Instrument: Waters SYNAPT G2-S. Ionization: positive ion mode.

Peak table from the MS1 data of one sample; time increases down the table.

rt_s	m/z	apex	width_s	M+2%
208	252.123	4.7e2	7	-
208	200.144	4.4e2	4	-
208	280.096	3.8e2	12	-
209	201.115	6.9e3	5	-
209	209.117	4.6e3	5	-
209	233.141	4.2e3	4	-
209	234.148	3.5e3	6	-
209	218.079	3.1e3	5	-
209	235.133	2.9e3	5	-
209	106.065	2.3e3	5	-
209	168.102	2.0e3	4	-
209	275.125	1.3e3	5	-
209	411.162	1.3e3	7	-
209	204.137	7.4e2	7	-
209	181.087	6.5e2	5	-
209	132.081	5.5e2	8	-
209	177.948	3.2e2	21	-
210	205.087	5.9e2	6	-
210	163.075	3.7e2	8	-
212	162.022	3.2e3	5	-
212	354.137	1.5e3	5	-
212	285.075	1.5e3	5	-
212	144.012	9.3e2	5	-
212	197.118	9.2e2	7	-
212	374.254	8.4e2	7	-
212	195.100	7.8e2	7	-
212	342.055	7.0e2	5	-
212	237.111	3.7e2	7	-
212	233.116	3.5e2	12	-
213	271.060	5.1e3	6	-
213	256.154	2.5e3	6	-
213	541.094	2.2e3	3	-
213	344.197	1.4e3	3	-
213	471.152	6.0e2	6	-
213	441.118	5.5e2	8	-
213	248.128	5.1e2	7	-
213	158.095	3.7e2	8	-
213	210.150	3.5e2	6	-
214	133.102	7.1e3	4	-
214	211.169	6.0e3	4	-
214	193.159	5.6e3	4	-
214	369.190	3.4e3	4	-
214	425.154	3.2e3	4	-
214	119.086	2.9e3	4	-
214	387.200	2.6e3	4	-
214	404.227	1.7e3	4	-
214	523.116	1.3e3	4	-
214	238.145	1.2e3	6	-
214	259.096	1.2e3	4	-
214	233.152	9.5e2	4	-
214	181.122	7.5e2	8	-
214	435.131	6.7e2	4	-
214	485.179	4.7e2	3	-
214	225.105	3.7e2	4	-
214	169.123	3.7e2	6	-
214	426.150	3.6e2	6	-
214	156.067	3.6e2	5	-
215	323.161	4.3e2	4	-
215	125.097	4.2e2	4	-
215	137.097	4.0e2	10	-
215	301.161	3.1e2	5	-
216	372.238	4.4e3	4	-
216	254.139	2.2e3	6	-
216	179.107	2.0e3	4	-
216	294.131	1.3e3	4	-
216	308.147	1.2e3	4	-
216	153.092	1.1e3	4	-
216	151.112	1.1e3	8	-
216	272.149	8.6e2	5	-
216	369.117	8.4e2	4	-
217	268.154	9.3e2	5	-
217	207.066	4.9e2	5	-
218	461.107	1.7e3	5	-
218	165.055	5.6e2	4	-
218	194.118	5.0e2	8	-
218	398.254	4.9e2	3	-
218	345.153	3.9e2	4	-
218	353.033	3.3e2	9	-
219	328.211	8.7e2	5	-
220	335.022	3.2e3	18	5
220	277.047	2.5e3	9	-
220	211.169	1.5e3	5	-
220	513.139	8.4e2	4	-
220	251.127	5.8e2	10	-
220	416.265	5.5e2	6	-
220	257.081	4.2e2	16	-
220	413.996	4.1e2	7	-
220	339.018	3.3e2	17	-
221	207.101	1.2e3	4	-
221	221.154	4.2e2	18	-
221	182.118	3.1e2	5	-
222	303.132	5.5e3	5	4
222	239.139	3.3e3	4	-
222	134.097	3.1e3	4	-
222	176.107	1.9e3	4	-
222	221.129	1.6e3	4	-
222	399.201	4.6e2	6	-
222	309.166	4.0e2	4	-
222	179.143	4.0e2	6	-
223	148.113	1.6e3	4	-
223	267.121	9.0e2	7	-
223	175.113	7.0e2	7	-
223	249.147	6.9e2	5	-
223	290.107	6.2e2	5	-
223	211.144	5.4e2	4	-
223	297.167	5.0e2	7	-
223	383.114	4.8e2	5	-
223	145.102	4.2e2	7	-
223	199.113	4.0e2	5	-
223	233.118	3.9e2	11	-
223	265.141	3.6e2	12	-
224	206.154	5.4e3	4	-
224	195.138	5.1e3	4	-
224	253.144	4.6e3	4	-
224	181.086	4.6e3	4	-
224	118.050	3.8e3	4	-
224	217.122	3.6e3	4	-
224	561.314	3.0e3	4	-
224	133.101	2.9e3	4	-
224	577.279	2.9e3	4	-
224	193.122	2.4e3	4	-
224	189.128	2.3e3	5	-
224	135.081	2.1e3	5	-
224	159.117	1.8e3	4	-
224	207.138	1.8e3	5	-
224	224.165	1.6e3	4	-
224	107.086	1.5e3	6	-
224	151.112	1.5e3	4	-
224	182.084	1.4e3	4	-
224	100.040	1.2e3	4	-
224	368.149	1.1e3	4	-
224	195.100	1.1e3	5	-
224	193.086	7.9e2	4	-
224	163.076	5.9e2	7	-
224	109.101	5.5e2	11	-
224	121.065	5.2e2	7	-
224	131.086	4.8e2	7	-
224	123.081	4.7e2	9	-
224	323.182	4.5e2	4	-
224	314.134	4.4e2	6	-
224	380.169	4.0e2	4	-
224	247.169	3.9e2	5	-
224	196.097	3.6e2	4	-
224	198.113	3.5e2	9	-
224	171.117	3.2e2	5	-
225	299.055	6.0e3	5	-
225	210.111	1.8e3	5	-
225	273.113	1.5e3	4	-
225	286.108	1.1e3	5	-
225	471.126	1.0e3	4	-
225	311.143	9.5e2	5	-
225	411.162	9.4e2	6	-
225	147.081	5.8e2	7	-
225	267.141	5.3e2	20	-
225	257.071	4.8e2	13	-
225	123.044	4.7e2	7	-
225	203.142	3.3e2	14	-
226	209.117	3.9e3	5	-
226	226.075	1.8e3	5	-
226	220.136	1.1e3	6	-
226	191.143	8.0e2	11	-
226	209.154	6.3e2	5	-
226	205.122	5.8e2	5	-
226	291.121	4.0e2	5	-
226	306.133	3.4e2	15	-
228	507.113	4.5e3	5	-
228	203.110	3.9e3	5	-
228	125.096	2.4e3	6	-
228	331.080	1.0e3	5	-
228	143.107	6.6e2	5	-
228	278.138	4.9e2	8	-
228	192.139	3.9e2	5	-
228	279.158	3.6e2	6	-
229	163.112	8.5e2	9	-
229	337.037	6.9e2	22	-
229	257.077	4.2e2	9	-
229	156.066	3.9e2	6	-
229	397.173	3.5e2	10	-
230	251.164	2.7e3	5	-
230	233.154	1.7e3	5	-
230	343.222	9.2e2	4	-
230	215.143	6.2e2	5	-
230	238.144	6.1e2	6	-
230	473.229	4.4e2	5	-
230	443.095	4.0e2	4	-
231	167.070	3.2e3	4	-
231	121.065	2.6e3	4	-
231	249.073	2.5e3	3	-
231	370.223	1.6e3	5	-
231	376.269	1.2e3	4	-
231	205.158	5.8e2	7	-
231	194.117	5.3e2	11	-
231	173.096	3.6e2	16	-
231	278.052	3.5e2	8	-
232	247.133	2.3e3	5	-
232	265.143	2.0e3	5	-
232	219.138	1.1e3	5	-
232	416.265	9.7e2	4	-
232	229.123	7.3e2	4	-
232	201.128	6.5e2	8	-
232	291.159	6.0e2	8	-
232	262.104	5.5e2	7	-
232	197.118	4.8e2	4	-
232	165.091	4.8e2	6	-
232	223.170	4.5e2	4	-
233	266.139	2.1e3	5	-
233	263.128	1.3e3	4	-
233	516.249	1.2e3	7	-
233	582.216	1.2e3	4	-
233	477.102	1.1e3	5	-
233	217.123	9.4e2	5	-
233	245.118	5.8e2	4	-
233	344.244	5.6e2	5	-
233	226.144	4.2e2	9	-
233	262.109	4.2e2	15	-
234	177.164	4.9e2	5	-
235	395.163	1.2e3	4	-
235	253.155	8.2e2	4	-
235	191.145	5.1e2	6	-
235	538.232	3.9e2	7	-
235	357.214	3.2e2	6	-
236	171.149	3.5e2	31	-
237	285.076	2.1e3	22	-
237	284.114	6.6e2	4	-
237	461.110	5.8e2	4	-
237	347.231	5.1e2	4	-
238	137.060	8.2e2	7	-
238	125.986	3.7e2	9	-
238	307.058	3.5e2	12	-
238	277.141	3.3e2	4	-
238	193.159	3.1e2	7	-
239	164.107	1.1e3	19	-
239	288.070	8.1e2	4	-
239	357.088	7.5e2	11	-
240	512.154	6.7e2	3	-
240	328.121	4.8e2	4	-
240	277.049	3.4e2	8	-
240	325.142	3.1e2	4	-
241	166.087	2.0e3	5	-
241	226.107	1.1e3	5	-
241	307.165	9.4e2	6	-
241	459.152	8.2e2	5	-
241	125.060	6.7e2	5	-
241	159.116	5.8e2	6	-
241	149.133	5.7e2	5	-
241	428.137	5.6e2	6	-
241	184.096	3.7e2	8	-
241	303.158	3.6e2	5	-
242	135.117	3.9e3	5	-
242	392.227	3.6e3	5	-
242	325.176	3.1e3	5	-
242	224.128	2.5e3	5	-
242	223.169	2.1e3	4	-
242	413.155	2.1e3	5	-
242	177.128	1.5e3	5	-
242	241.180	1.4e3	6	-
242	265.143	1.3e3	6	-
242	121.102	1.3e3	5	-
242	107.086	1.2e3	6	-
242	178.123	5.9e2	5	-
242	368.207	5.7e2	6	-
242	223.093	4.2e2	7	-
244	264.121	5.7e3	5	-
244	149.097	2.0e3	6	-
244	137.096	8.8e2	7	-
244	131.086	7.6e2	7	-
244	205.160	5.9e2	7	-
244	163.112	5.7e2	6	-
244	280.096	5.3e2	7	-
244	165.128	5.0e2	5	-
244	151.075	4.7e2	7	-
244	249.111	4.6e2	6	-
245	165.055	1.4e3	5	-
245	258.170	1.1e3	5	-
245	165.091	7.5e2	6	-
245	267.121	6.4e2	8	-
245	463.086	5.6e2	5	-
245	169.122	3.9e2	7	-
245	325.130	3.2e2	3	-
246	347.114	1.7e3	4	-
246	270.169	9.4e2	5	-
246	131.089	4.5e2	5	-
247	459.092	1.3e3	5	-
247	261.112	1.1e3	4	-
247	243.102	8.9e2	4	-
247	252.160	7.4e2	5	-
247	220.170	6.8e2	4	-
247	175.148	3.9e2	12	-
248	309.087	1.2e3	6	-
248	485.118	1.1e3	5	-
248	177.164	9.8e2	5	-
248	411.199	8.0e2	4	-
248	283.059	5.8e2	4	-
248	460.216	4.6e2	4	-
248	113.060	3.4e2	4	-
249	325.151	5.3e3	4	-
249	308.147	3.6e3	4	-
249	231.077	1.9e3	5	-
249	229.123	1.3e3	4	-
249	793.443	6.2e2	4	-
249	136.922	5.5e2	31	-
249	411.162	5.1e2	5	-
249	286.166	5.1e2	3	-
249	211.170	4.0e2	4	-
249	244.101	3.8e2	4	-
250	240.159	1.2e3	4	-
250	280.151	6.1e2	6	-
250	147.117	6.0e2	6	-
250	149.060	4.6e2	7	-
250	280.098	3.2e2	8	-
251	268.155	1.3e3	6	-
251	151.112	7.0e2	5	-
251	250.143	4.3e2	7	-
252	196.954	6.7e2	14	-
252	290.137	4.5e2	4	-
253	372.238	3.0e3	8	-
253	281.097	4.7e2	4	-
254	299.105	3.3e2	4	-
255	133.101	8.6e2	10	-
255	264.121	6.3e2	9	-
255	113.964	5.0e2	55	-
255	224.129	4.9e2	6	-
255	198.113	3.1e2	4	-
256	173.133	1.6e3	7	-
256	240.102	7.0e2	4	-
256	131.085	5.4e2	7	-
256	152.107	3.6e2	4	-
257	407.168	4.8e3	5	-
257	191.143	3.5e3	6	-
257	209.154	1.5e3	5	-
257	423.138	1.2e3	5	-
257	485.191	1.2e3	5	-
257	367.176	9.6e2	8	-
257	309.161	7.9e2	8	-
257	109.066	7.1e2	5	-
257	394.222	4.5e2	5	-
257	403.142	4.4e2	8	-
257	177.948	4.1e2	14	-
257	344.152	3.6e2	12	-
257	469.139	3.1e2	7	-
258	301.071	8.3e2	6	-
258	135.081	7.7e2	7	-
258	231.138	5.5e2	7	-
258	385.184	4.0e2	7	-
258	288.179	3.3e2	13	-
258	130.050	3.2e2	6	-
260	308.147	4.8e3	5	-
260	237.147	9.9e2	6	-
260	167.107	6.6e2	6	-
260	137.133	6.5e2	5	-
260	286.166	5.7e2	5	-
260	175.111	4.6e2	7	-
260	207.100	4.6e2	8	-
260	269.158	4.2e2	4	-
260	181.122	3.3e2	8	-
260	107.086	3.2e2	12	-
260	171.149	3.1e2	11	-
261	268.154	1.2e3	7	-
261	195.137	5.7e2	6	-
261	193.122	4.2e2	8	-
261	163.112	3.4e2	3	-
262	335.022	1.7e3	22	-
262	299.128	1.2e3	5	-
262	281.117	7.3e2	5	-
262	286.107	5.9e2	4	-
262	379.137	4.3e2	7	-
262	266.140	3.7e2	9	-
262	133.065	3.3e2	4	-
263	290.136	5.7e2	6	-
263	151.112	5.6e2	9	-
263	226.075	3.4e2	4	-
264	473.104	6.6e2	5	-
264	250.143	4.8e2	8	-
264	291.121	3.7e2	7	-
264	272.064	3.3e2	15	-
265	275.092	3.5e3	5	-
265	149.060	7.8e2	5	-
265	451.119	7.3e2	6	-
265	205.122	6.9e2	5	-
265	497.070	6.0e2	4	-
265	259.097	5.1e2	8	-
266	299.055	5.4e3	5	4
267	271.060	1.0e3	30	-
267	183.101	3.3e2	4	-
267	251.130	3.1e2	9	-
268	325.212	3.2e3	4	-
268	277.047	1.4e3	5	-
268	372.238	1.3e3	5	-
268	239.059	1.2e3	6	-
268	265.141	5.0e2	13	-
268	165.091	4.5e2	5	-
268	188.107	3.5e2	6	-
269	412.142	4.4e3	5	-
269	364.139	1.0e3	7	-
269	322.127	8.3e2	4	-
269	458.203	7.4e2	5	-
269	265.143	7.1e2	16	-
269	299.090	5.8e2	5	-
269	223.093	5.2e2	6	-
269	173.084	4.6e2	4	-
